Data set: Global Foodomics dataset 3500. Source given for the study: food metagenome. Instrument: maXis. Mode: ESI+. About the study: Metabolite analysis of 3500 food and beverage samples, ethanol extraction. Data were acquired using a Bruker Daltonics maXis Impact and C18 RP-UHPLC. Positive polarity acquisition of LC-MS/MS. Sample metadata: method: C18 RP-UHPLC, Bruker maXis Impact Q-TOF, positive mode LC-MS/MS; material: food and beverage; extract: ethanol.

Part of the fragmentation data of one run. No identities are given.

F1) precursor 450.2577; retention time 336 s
mz	relative abundance %
133.065	100
134.070	14
224.092	6
337.170	17
338.166	7
450.264	19

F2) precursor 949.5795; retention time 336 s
mz	relative abundance %
120.079	8
263.180	12
433.135	6
630.428	10
946.399	6
947.502	6
947.953	6
949.575	100

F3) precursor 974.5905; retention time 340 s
mz	relative abundance %
861.498	2
972.460	2
974.589	100

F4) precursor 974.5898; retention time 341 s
mz	relative abundance %
446.206	1
483.294	1
709.435	1
861.496	1
861.532	1
862.507	1
974.589	100

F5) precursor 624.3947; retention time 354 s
mz	relative abundance %
393.970	2
455.985	2
475.993	2
477.989	4
540.006	10
558.016	4
622.029	100

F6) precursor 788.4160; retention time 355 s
mz	relative abundance %
195.087	5
717.380	11
786.384	9
788.415	100

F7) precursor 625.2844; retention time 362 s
mz	relative abundance %
393.970	3
413.976	2
455.986	2
475.993	3
477.988	5
540.007	12
541.009	2
558.015	5
622.029	100
623.033	24

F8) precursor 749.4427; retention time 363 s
mz	relative abundance %
338.203	1
437.276	1
477.264	1
523.275	2
524.282	1
590.349	3
591.356	1
592.333	1
618.350	1
636.359	14
637.362	5
638.362	1
705.408	1
706.419	1
721.382	1
731.429	1
732.428	1
749.442	100

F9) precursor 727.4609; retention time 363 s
mz	relative abundance %
72.082	6
74.061	3
86.097	3
157.133	9
171.111	5
184.131	3
185.128	6
201.124	3
245.185	6
272.160	2
285.180	5
295.165	24
296.167	5
313.176	45
314.177	10
366.240	7
384.247	11
385.254	5
394.234	70
395.237	20
412.244	100
413.248	26
414.247	3
483.281	83
484.285	23
485.290	3
596.367	10
597.372	3

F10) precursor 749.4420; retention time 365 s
mz	relative abundance %
314.189	1
406.227	1
437.277	1
477.271	1
479.249	1
523.273	3
524.271	2
538.314	1
590.353	4
591.353	1
592.332	2
593.331	1
618.347	2
635.390	1
636.357	21
637.363	7
638.369	2
705.418	3
706.412	1
707.419	1
721.385	1
731.437	1
749.442	100

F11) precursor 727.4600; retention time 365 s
mz	relative abundance %
72.082	8
86.097	4
132.100	3
157.131	12
171.110	4
184.136	3
185.128	14
186.132	3
245.185	9
272.163	3
285.174	5
295.165	33
313.176	51
314.177	9
316.224	6
366.236	7
368.213	3
384.250	18
394.233	87
395.237	26
412.245	100
413.248	32
414.249	8
483.281	80
484.285	29
485.280	6
596.371	6
597.366	3

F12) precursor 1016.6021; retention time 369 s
mz	relative abundance %
412.253	4
483.274	7
903.508	5
1015.004	5
1016.600	100

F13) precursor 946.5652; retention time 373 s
mz	relative abundance %
832.477	10
833.482	8
946.568	100

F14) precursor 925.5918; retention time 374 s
mz	relative abundance %
168.100	6
196.097	16
201.120	10
272.162	9
281.186	22
282.186	4
309.181	64
310.181	11
316.220	5
380.251	11
408.251	55
409.252	16
465.268	6
466.280	4
491.286	80
492.289	21
509.298	41
510.300	10
590.354	100
591.358	33
592.362	6
608.365	38
609.361	8
679.404	81
680.408	29
681.408	4
792.487	21
793.489	4

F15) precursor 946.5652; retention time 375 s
mz	relative abundance %
832.475	8
833.476	3
901.554	4
943.966	4
946.567	100

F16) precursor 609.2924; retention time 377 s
mz	relative abundance %
107.085	5
119.085	48
120.089	7
135.080	24
136.083	3
138.067	7
147.065	2
195.087	100
196.090	10
281.139	3
415.212	4

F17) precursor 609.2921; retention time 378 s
mz	relative abundance %
107.088	4
119.086	54
120.089	7
129.054	5
135.079	32
136.084	7
138.064	7
147.066	2
195.088	100
196.090	17
281.136	4
348.230	2
415.216	3
437.193	6
438.198	2

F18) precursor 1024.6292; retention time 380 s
mz	relative abundance %
182.117	18
183.119	5
267.205	6
295.201	33
296.209	7
366.273	6
371.231	5
394.270	38
395.275	9
477.306	46
478.308	14
495.319	36
496.323	10
576.375	62
577.378	25
578.380	8
594.385	33
595.389	11
631.371	4
665.424	100
666.425	36
778.504	33
779.502	22
780.512	8
891.591	15
892.595	9

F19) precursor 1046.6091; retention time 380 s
mz	relative abundance %
1043.597	5
1044.522	5
1046.608	100

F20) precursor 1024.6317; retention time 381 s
mz	relative abundance %
182.120	28
272.155	7
282.184	5
293.148	9
295.203	41
366.270	9
394.271	37
395.282	5
477.311	50
478.313	18
495.316	41
496.316	11
576.373	70
577.381	29
594.391	33
595.389	12
596.374	5
631.365	5
665.423	100
666.425	45
667.438	11
778.511	54
779.512	21
891.600	17
892.595	11

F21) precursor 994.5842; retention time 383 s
mz	relative abundance %
185.128	3
199.181	5
227.175	3
295.164	3
313.175	13
314.177	3
353.221	3
366.235	3
381.214	3
394.235	25
395.244	5
399.223	9
400.237	3
412.243	57
413.247	18
414.255	4
483.282	100
484.287	26
485.284	4
512.308	23
513.311	8
583.346	20
584.346	5
596.366	37
597.370	15
682.427	3
709.447	13
710.452	3

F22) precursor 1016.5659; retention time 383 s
mz	relative abundance %
484.288	3
945.521	2
1016.566	100

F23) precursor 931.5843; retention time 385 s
mz	relative abundance %
505.337	4
929.928	6
931.582	100

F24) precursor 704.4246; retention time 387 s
mz	relative abundance %
136.075	100
137.079	14
245.186	6
361.215	5
389.208	56
390.208	21
460.245	36
461.251	8
644.004	7

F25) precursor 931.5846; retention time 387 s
mz	relative abundance %
325.213	4
818.496	7
931.583	100

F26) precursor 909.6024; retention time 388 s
mz	relative abundance %
154.123	9
182.118	75
183.118	8
201.124	6
272.158	7
295.201	88
296.202	15
366.278	10
371.229	11
377.181	7
385.244	9
394.273	63
395.272	17
424.321	6
451.291	7
477.307	65
478.310	22
479.318	8
495.316	46
496.318	14
576.377	100
577.383	26
594.389	30
595.386	13
665.422	77
666.427	24
778.514	16
779.509	11

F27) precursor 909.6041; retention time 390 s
mz	relative abundance %
154.124	13
182.117	50
183.120	10
185.129	6
272.160	11
282.180	7
295.202	85
296.201	10
366.272	12
371.226	14
385.248	8
394.273	75
395.276	13
451.297	7
477.310	84
478.312	24
495.317	63
496.324	16
576.374	100
577.379	47
578.381	12
594.387	45
595.388	18
665.426	89
666.425	44
667.429	12
778.506	17
779.511	15

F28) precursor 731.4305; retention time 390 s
mz	relative abundance %
337.274	7
437.284	4
572.328	5
618.345	23
619.350	5
731.433	100

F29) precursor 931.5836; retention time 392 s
mz	relative abundance %
86.099	3
325.211	7
326.220	2
377.181	7
438.294	7
551.377	2
619.289	3
818.496	2
931.584	100

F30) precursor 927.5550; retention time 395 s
mz	relative abundance %
86.097	5
155.082	19
182.117	4
223.108	9
274.160	4
280.128	11
295.200	5
297.215	8
302.148	8
325.213	52
326.214	12
377.181	100
378.184	26
379.184	6
410.307	4
438.296	78
439.296	13
440.315	4
490.265	9
491.276	5
551.383	19
552.382	8
665.426	6
923.440	5
923.925	12
924.440	8
924.922	5

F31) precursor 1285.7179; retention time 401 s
mz	relative abundance %
86.097	4
230.114	4
325.213	16
326.218	4
333.161	4
385.191	8
403.196	8
438.295	47
439.300	9
513.248	6
531.257	11
532.253	5
551.384	25
552.381	10
644.341	3
665.419	4
717.333	7
718.315	6
735.345	100
736.350	46
737.349	12
778.503	3
848.430	14
849.428	11
850.447	3
852.532	8
1283.714	7

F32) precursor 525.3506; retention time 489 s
mz	relative abundance %
525.350	100

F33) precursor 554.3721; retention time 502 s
mz	relative abundance %
554.371	100

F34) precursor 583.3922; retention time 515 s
mz	relative abundance %
583.394	100

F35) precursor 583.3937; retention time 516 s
mz	relative abundance %
583.394	100
583.893	82

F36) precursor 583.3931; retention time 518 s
mz	relative abundance %
583.393	100

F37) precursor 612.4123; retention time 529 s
mz	relative abundance %
200.955	3
612.414	100

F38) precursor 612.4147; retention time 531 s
mz	relative abundance %
612.415	100

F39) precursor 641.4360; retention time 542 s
mz	relative abundance %
283.262	3
641.435	100

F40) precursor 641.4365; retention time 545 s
mz	relative abundance %
641.436	100

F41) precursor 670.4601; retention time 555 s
mz	relative abundance %
670.074	3
670.457	96
670.959	100

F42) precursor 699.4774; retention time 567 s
mz	relative abundance %
699.477	100

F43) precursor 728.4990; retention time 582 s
mz	relative abundance %
728.498	100

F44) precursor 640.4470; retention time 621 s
mz	relative abundance %
284.816	7
640.446	100

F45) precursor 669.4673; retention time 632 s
mz	relative abundance %
200.958	4
226.952	6
284.812	7
311.293	8
669.469	100

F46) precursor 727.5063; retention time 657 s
mz	relative abundance %
226.954	5
295.895	8
317.878	6
727.510	100

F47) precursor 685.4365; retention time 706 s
mz	relative abundance %
317.876	1
685.436	100

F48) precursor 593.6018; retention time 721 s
mz	relative abundance %
195.968	9
263.958	13
309.325	14
310.312	100
311.314	25
327.336	24
328.343	9
368.955	23
386.963	10
387.968	5
436.940	11
593.594	5

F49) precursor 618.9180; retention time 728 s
mz	relative abundance %
195.969	10
237.984	10
295.897	8
331.951	10
351.959	10
368.951	12
393.968	13
413.976	12
415.976	18
455.992	12
475.996	19
477.993	20
540.007	62
558.016	19
615.580	100
616.580	48

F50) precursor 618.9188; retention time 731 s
mz	relative abundance %
295.894	12
413.982	18
415.970	12
455.986	14
475.992	12
477.990	36
540.004	67
558.014	31
615.581	100
616.584	79

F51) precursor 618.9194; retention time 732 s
mz	relative abundance %
331.952	10
368.948	11
393.973	19
415.967	13
455.980	20
475.994	18
477.993	35
540.010	100
541.011	11
558.014	42
615.577	65
616.582	46
